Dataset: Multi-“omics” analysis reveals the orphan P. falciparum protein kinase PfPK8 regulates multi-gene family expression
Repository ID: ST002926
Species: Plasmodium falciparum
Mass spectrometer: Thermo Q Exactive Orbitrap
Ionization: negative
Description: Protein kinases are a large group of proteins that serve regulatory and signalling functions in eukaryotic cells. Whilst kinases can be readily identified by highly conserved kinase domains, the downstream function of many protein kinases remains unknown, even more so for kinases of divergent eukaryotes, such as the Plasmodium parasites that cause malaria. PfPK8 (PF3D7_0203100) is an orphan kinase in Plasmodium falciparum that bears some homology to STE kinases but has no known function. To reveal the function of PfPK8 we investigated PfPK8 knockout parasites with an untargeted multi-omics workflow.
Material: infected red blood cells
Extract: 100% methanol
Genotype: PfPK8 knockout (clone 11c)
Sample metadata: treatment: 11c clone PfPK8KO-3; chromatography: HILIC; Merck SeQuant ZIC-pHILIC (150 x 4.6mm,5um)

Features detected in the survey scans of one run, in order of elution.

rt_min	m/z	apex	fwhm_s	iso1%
4.74	214.145	1.5e5	6	-
4.74	243.171	7.7e4	9	-
4.74	512.300	7.1e4	7	-
4.74	409.236	5.8e4	6	-
4.75	135.092	4.3e5	6	-
4.75	542.346	2.0e5	6	-
4.75	154.087	1.9e5	7	-
4.75	331.187	1.4e5	5	-
4.75	255.114	1.3e5	6	-
4.75	134.061	9.0e4	5	-
4.75	241.108	8.8e4	8	-
4.75	183.066	6.6e4	6	-
4.75	671.466	5.7e4	10	-
4.77	556.326	4.4e5	10	35
4.77	178.051	2.8e5	7	-
4.77	526.317	2.3e5	8	-
4.77	112.977	2.2e5	6	-
4.77	336.654	1.7e5	4	-
4.77	193.051	1.7e5	7	-
4.77	145.087	1.7e5	7	-
4.77	187.134	1.4e5	7	-
4.77	217.108	1.4e5	14	-
4.77	313.202	1.4e5	8	-
4.77	254.103	1.3e5	5	-
4.77	331.130	9.9e4	4	-
4.77	240.088	9.7e4	5	-
4.77	149.090	8.4e4	5	-
4.77	227.093	8.3e4	9	-
4.77	141.092	8.0e4	10	-
4.78	201.077	4.1e5	6	-
4.78	199.098	3.8e5	6	-
4.78	128.084	3.7e5	5	-
4.78	483.318	3.5e5	6	-
4.78	438.235	3.2e5	6	22
4.78	356.219	3.1e5	6	-
4.78	431.251	3.1e5	6	26
4.78	413.240	3.1e5	6	-
4.78	381.178	2.9e5	6	-
4.78	715.472	2.9e5	6	-
4.78	411.274	2.9e5	7	39
4.78	408.226	2.9e5	6	-
4.78	229.156	2.8e5	6	-
4.78	121.076	2.7e5	5	-
4.78	241.144	2.7e5	6	-
4.78	272.161	2.6e5	6	-
4.78	536.236	2.5e5	6	15
4.78	114.069	2.5e5	5	-
4.78	254.698	2.3e5	6	-
4.78	394.210	2.3e5	5	-
4.78	285.171	2.0e5	6	-
4.78	157.051	2.0e5	7	-
4.78	238.072	2.0e5	6	-
4.78	306.076	1.9e5	6	-
4.78	271.155	1.8e5	5	-
4.78	423.225	1.8e5	5	-
4.78	113.024	1.7e5	8	-
4.78	231.124	1.7e5	6	-
4.78	189.113	1.7e5	5	-
4.78	257.139	1.7e5	6	-
4.78	286.177	1.7e5	5	-
4.78	299.186	1.6e5	6	-
4.78	366.215	1.6e5	5	-
4.78	665.327	1.6e5	6	-
4.78	230.139	1.6e5	6	-
4.78	585.289	1.6e5	4	-
4.78	761.356	1.5e5	4	-
4.78	171.066	1.5e5	7	-
4.78	203.093	1.5e5	6	-
4.78	213.077	1.4e5	6	-
4.78	467.324	1.3e5	6	-
4.78	107.061	1.2e5	5	-
4.78	169.051	1.2e5	6	-
4.78	127.077	1.2e5	7	-
4.78	648.337	1.1e5	6	-
4.78	178.098	1.1e5	6	-
4.78	479.207	1.1e5	5	-
4.78	725.828	9.9e4	4	-
4.78	271.167	9.7e4	15	-
4.78	428.185	9.4e4	4	-
4.78	497.334	9.0e4	6	-
4.78	469.305	8.8e4	3	-
4.78	152.535	8.4e4	5	-
4.78	141.056	8.3e4	7	-
4.78	330.203	8.2e4	6	-
4.78	259.119	5.8e4	18	-
4.78	459.247	4.5e4	6	-
4.80	145.051	3.9e5	9	-
4.80	445.699	3.4e5	6	69
4.80	242.139	3.2e5	6	-
4.80	187.061	3.2e5	6	-
4.80	241.156	3.1e5	10	-
4.80	688.332	3.0e5	5	39
4.80	1096.472	2.8e5	5	44
4.80	440.251	2.7e5	6	-
4.80	525.237	2.6e5	5	-
4.80	190.054	2.4e5	18	-
4.80	407.280	2.4e5	6	-
4.80	228.124	2.2e5	6	-
4.80	599.305	2.1e5	6	29
4.80	596.403	2.0e5	6	-
4.80	892.405	2.0e5	5	53
4.80	424.221	2.0e5	6	-
4.80	189.077	1.5e5	5	-
4.80	763.364	1.4e5	5	-
4.80	173.118	1.4e5	8	-
4.80	484.300	1.4e5	6	-
4.80	175.098	1.3e5	5	-
4.80	357.648	1.3e5	6	-
4.80	575.292	1.1e5	6	-
4.80	155.035	1.0e5	6	-
4.80	426.236	9.2e4	4	-
4.80	470.226	9.0e4	4	-
4.80	97.066	8.8e4	6	-
4.80	273.134	8.5e4	6	-
4.80	344.035	8.4e4	5	-
4.80	524.860	7.9e4	4	-
4.80	281.265	6.3e4	27	-
4.81	369.251	3.7e5	10	-
4.81	143.071	3.4e5	11	-
4.81	357.203	1.8e5	6	-
4.81	201.124	1.6e5	19	-
4.81	117.056	1.5e5	53	-
4.81	152.072	1.3e5	9	-
4.81	264.117	1.2e5	6	-
4.81	245.103	8.8e4	8	-
4.81	369.189	8.0e4	4	-
4.81	530.233	8.0e4	6	-
4.81	626.294	7.4e4	5	-
4.83	255.261	1.8e5	3	-
4.83	112.993	1.8e5	15	-
4.83	283.297	1.7e5	3	-
4.83	227.140	1.1e5	23	-
4.83	112.974	1.0e5	7	-
4.83	199.061	8.8e4	8	-
4.83	469.277	8.0e4	6	-
4.83	249.123	6.7e4	6	-
4.83	113.061	5.3e4	28	-
4.84	226.164	1.7e5	19	-
4.84	143.035	1.5e5	17	-
4.84	170.082	1.4e5	16	-
4.84	105.038	7.0e4	9	-
4.84	722.512	6.6e4	8	-
4.84	167.038	6.4e4	5	-
4.84	354.052	6.2e4	16	-
4.84	94.067	4.9e4	6	-
4.84	172.098	4.8e4	7	-
4.86	689.495	1.0e5	9	-
4.86	746.506	7.7e4	10	-
4.86	370.255	5.5e4	9	-
4.88	805.582	1.5e5	86	-
4.88	131.071	6.1e4	12	-
4.88	285.222	6.0e4	26	-
4.88	867.560	5.2e4	7	-
4.89	173.046	1.1e5	31	-
4.89	671.465	5.0e4	5	-
4.89	185.155	4.6e4	6	-
4.91	87.045	1.4e5	27	-
4.91	832.602	8.2e4	22	-
4.91	830.590	7.0e4	11	-
4.92	405.228	6.5e4	10	-
4.92	103.040	6.1e4	22	-
4.94	726.509	6.9e4	45	-
4.94	205.606	6.6e4	12	-
4.95	112.979	1.2e5	15	-
4.95	359.125	8.6e4	10	-
4.95	94.067	4.9e4	6	-
4.97	713.495	2.3e5	117	-
4.97	778.570	9.7e4	80	-
4.97	777.558	8.2e4	48	-
4.97	674.484	5.7e4	19	-
4.97	813.547	4.6e4	16	-
4.97	800.545	4.6e4	6	-
4.98	158.082	8.2e4	21	-
4.98	147.030	6.4e4	16	-
4.98	703.513	5.9e4	8	-
4.98	90.953	5.6e4	19	-
4.98	727.520	4.7e4	8	-
4.98	691.510	4.6e4	6	-
5.00	412.220	1.9e5	16	21
5.00	89.024	1.5e5	47	-
5.00	115.040	1.1e5	94	-
5.00	1012.767	6.2e4	48	-
5.00	375.188	5.3e4	15	-
5.01	231.135	6.6e4	13	-
5.01	401.182	4.9e4	12	-
5.03	169.098	2.5e5	74	13
5.03	99.009	8.1e4	36	-
5.03	208.096	5.1e4	9	-
5.03	181.072	5.0e4	22	-
5.03	659.489	4.7e4	19	-
5.05	112.998	4.7e4	13	-
5.06	308.125	2.7e5	19	19
5.08	164.035	3.0e5	81	-
5.08	88.040	5.7e4	21	-
5.09	758.573	5.7e4	12	-
5.11	417.199	1.9e5	24	26
5.11	267.146	1.3e5	21	-
5.11	897.607	4.9e4	16	-
5.13	112.994	2.0e5	10	-
5.13	820.735	4.7e4	8	-
5.16	243.135	1.3e5	28	-
5.16	832.578	6.8e4	19	51
5.17	161.046	5.6e4	17	-
5.19	91.022	1.0e5	9	-
5.19	255.198	7.4e4	26	-
5.19	357.089	5.1e4	11	-
5.19	283.224	4.9e4	11	-
5.19	833.607	4.5e4	9	-
5.20	166.054	3.2e5	190	-
5.23	373.172	6.7e4	24	-
5.31	473.208	7.2e4	38	-
5.33	722.513	6.6e4	20	-
5.35	875.684	6.7e4	8	-
5.36	112.977	1.9e5	23	-
5.38	341.183	2.1e5	41	-
5.38	255.243	9.6e4	22	-
5.38	131.035	7.8e4	42	-
5.38	446.086	6.4e4	18	-
5.38	279.124	5.4e4	22	-
5.38	911.565	5.3e4	9	47
5.38	803.565	5.2e4	27	-
5.38	90.953	5.0e4	16	-
5.38	1041.807	4.8e4	5	-
5.38	505.052	4.6e4	6	-
5.39	779.568	6.7e4	7	-
5.39	253.075	5.4e4	11	-
5.39	437.167	4.6e4	9	-
5.41	258.135	1.2e5	48	-
5.41	250.145	5.1e4	7	-
5.42	112.979	9.5e4	11	-
5.44	138.056	1.5e5	27	8
5.45	142.051	5.1e4	7	-
5.47	187.109	1.5e5	42	-
5.47	832.602	8.2e4	27	-
5.47	666.540	6.1e4	88	-
5.47	431.033	4.5e4	9	-
5.52	255.269	6.1e4	12	-
5.53	217.119	2.9e5	39	-
5.55	986.752	6.0e4	30	-
5.58	832.578	6.6e4	17	-
5.58	727.521	5.2e4	19	-
5.60	686.479	4.8e4	6	-
5.60	190.583	4.8e4	23	30
5.61	341.147	6.7e4	33	-
5.63	741.527	2.9e5	148	-
5.63	112.994	1.9e5	23	-
5.63	785.517	4.8e4	8	-
5.63	122.025	4.8e4	12	-
5.64	437.168	4.6e4	15	-
5.64	90.953	4.6e4	19	-
5.66	213.124	1.0e5	24	-
5.66	751.548	8.3e4	87	-
5.67	167.038	5.0e4	31	-
5.67	134.865	4.7e4	4	-
5.67	983.732	4.6e4	21	-
5.69	1009.749	4.6e4	7	-
5.71	255.197	6.9e4	17	-
5.71	838.556	5.0e4	21	-
5.72	808.509	5.0e4	6	-
5.75	112.977	1.8e5	11	-
5.75	255.205	9.9e4	10	-
5.82	727.515	5.4e4	5	-
5.86	112.999	4.6e4	6	-
5.88	613.389	5.5e4	42	-
5.89	722.513	6.2e4	11	-
5.91	851.618	7.5e4	165	-
5.91	187.007	5.8e4	41	-
5.93	162.903	9.0e4	43	-
5.93	701.507	7.2e4	14	-
5.93	144.975	5.3e4	16	-
5.96	836.603	5.6e4	18	-
5.99	112.999	4.9e4	7	-
6.01	332.147	1.0e5	60	-
6.01	824.592	6.3e4	98	-
6.01	438.236	5.8e4	17	-
6.02	528.268	6.8e4	24	-
6.02	164.072	6.2e4	119	-
6.05	832.601	6.8e4	26	-
6.05	94.292	6.2e4	134	-
6.05	1012.768	5.9e4	69	-
6.05	255.268	5.2e4	14	-
6.07	112.993	2.1e5	13	-
6.07	112.977	1.8e5	19	-
6.07	98.967	5.8e4	52	-
6.07	132.868	5.0e4	4	-
6.13	136.040	7.1e4	107	-
6.13	237.080	7.1e4	14	-
6.13	911.566	5.4e4	10	-
6.19	691.510	5.1e4	14	-
6.19	167.038	4.8e4	6	-
6.23	112.998	6.6e4	10	-
6.24	769.558	7.0e4	77	-
6.24	103.015	6.9e4	86	-
6.26	193.123	5.7e4	58	-
6.26	164.900	5.5e4	39	-
6.26	758.571	5.4e4	22	64
6.27	838.556	5.3e4	7	-
6.30	112.993	1.7e5	16	-
6.34	416.186	9.8e4	66	-
6.37	112.979	1.1e5	19	-
6.37	719.537	6.4e4	115	-
6.42	703.513	6.0e4	125	-
6.42	1039.794	4.5e4	79	-
6.43	1011.763	9.4e4	139	-
6.49	112.977	2.0e5	8	-
6.49	255.204	4.8e4	11	-
6.51	108.996	5.4e4	22	-
6.56	312.266	8.9e4	38	-
6.61	130.051	5.5e4	109	-
6.61	259.130	4.9e4	24	-
6.62	112.995	1.8e5	21	-
6.62	1013.778	1.2e5	150	-
6.62	354.052	5.5e4	21	-
6.62	227.226	5.5e4	8	-
6.64	255.261	5.2e4	19	-
6.65	181.072	4.7e4	50	-
6.68	438.236	4.7e4	6	-
6.75	112.979	1.4e5	11	-
6.75	835.594	7.4e4	23	-
6.84	1014.783	7.5e4	91	-
6.88	112.977	1.9e5	4	-
6.94	112.992	1.2e5	7	-
6.94	838.555	5.0e4	36	-
6.96	728.519	5.9e4	18	-
7.02	112.993	1.5e5	8	-
7.02	887.563	5.0e4	7	-
7.04	103.999	5.5e4	73	-
7.05	227.178	7.7e4	12	-
7.08	690.507	1.3e5	90	-
7.10	131.035	4.8e4	9	-
7.10	160.949	4.6e4	35	-
7.12	112.978	1.9e5	4	-
7.13	112.996	1.2e5	11	-
7.13	227.231	4.6e4	25	-
7.15	700.499	4.5e4	28	-
7.18	112.978	2.2e5	5	-
7.18	255.205	5.6e4	7	-
7.18	255.255	5.5e4	6	-
7.19	834.517	6.5e4	15	-
7.21	255.243	5.7e4	11	-
7.23	812.543	1.0e5	56	52
7.23	808.508	6.9e4	30	62
7.24	393.769	1.7e5	61	-
7.24	785.517	8.7e4	39	-
7.24	691.511	6.3e4	51	-
7.24	255.197	5.0e4	12	-
7.26	837.543	7.9e4	40	-
7.27	859.533	9.3e4	37	-
7.27	833.518	4.5e4	28	-
7.29	392.761	7.6e4	24	-
7.31	112.993	1.9e5	11	-
7.31	784.514	1.5e5	42	-
7.31	394.270	9.0e4	22	-
7.31	255.261	6.8e4	14	-
7.32	758.499	4.6e4	21	46
7.35	760.514	2.1e5	48	41
7.35	93.001	7.8e4	15	-
7.39	112.979	8.8e4	4	-
7.42	255.255	6.0e4	6	-
7.43	112.996	9.9e4	7	-
7.43	255.204	6.2e4	10	-
7.45	435.227	6.0e4	48	-
7.47	116.960	7.7e4	166	-
7.50	152.018	1.7e5	92	-
7.50	200.174	7.0e4	61	-
7.52	248.581	4.7e4	16	-
7.55	112.994	2.1e5	4	-
7.55	112.979	1.8e5	10	-
7.55	701.511	1.2e5	57	-
7.55	97.029	5.7e4	20	-
7.55	725.497	5.4e4	13	-
7.55	281.140	5.1e4	16	-
7.56	248.080	1.5e5	21	-
7.56	462.247	5.4e4	28	-
7.56	211.134	5.2e4	27	-
7.58	255.243	7.2e4	10	-
7.58	674.485	6.9e4	45	59
7.60	112.975	9.5e4	11	-
7.60	887.687	4.7e4	10	-
7.60	903.717	4.6e4	19	-
7.61	311.169	1.5e5	64	-
7.61	221.155	1.1e5	47	-
7.61	255.196	6.6e4	12	-
7.63	901.702	7.0e4	16	-
7.63	283.239	5.8e4	15	-
7.63	150.998	5.7e4	14	-
7.63	205.867	5.4e4	17	-
7.65	847.656	3.2e5	17	-
7.65	871.656	1.9e5	17	-
7.65	130.095	1.4e5	17	-
7.65	144.111	7.4e4	21	-
7.65	120.067	6.8e4	51	-
7.65	861.673	6.7e4	22	-
7.65	255.255	6.6e4	9	-
7.65	126.905	6.4e4	24	-
7.65	135.971	5.1e4	21	-
7.66	265.148	8.0e4	49	-
7.68	112.977	2.6e5	10	-
7.68	112.996	1.5e5	12	-
7.68	297.244	9.7e4	68	-
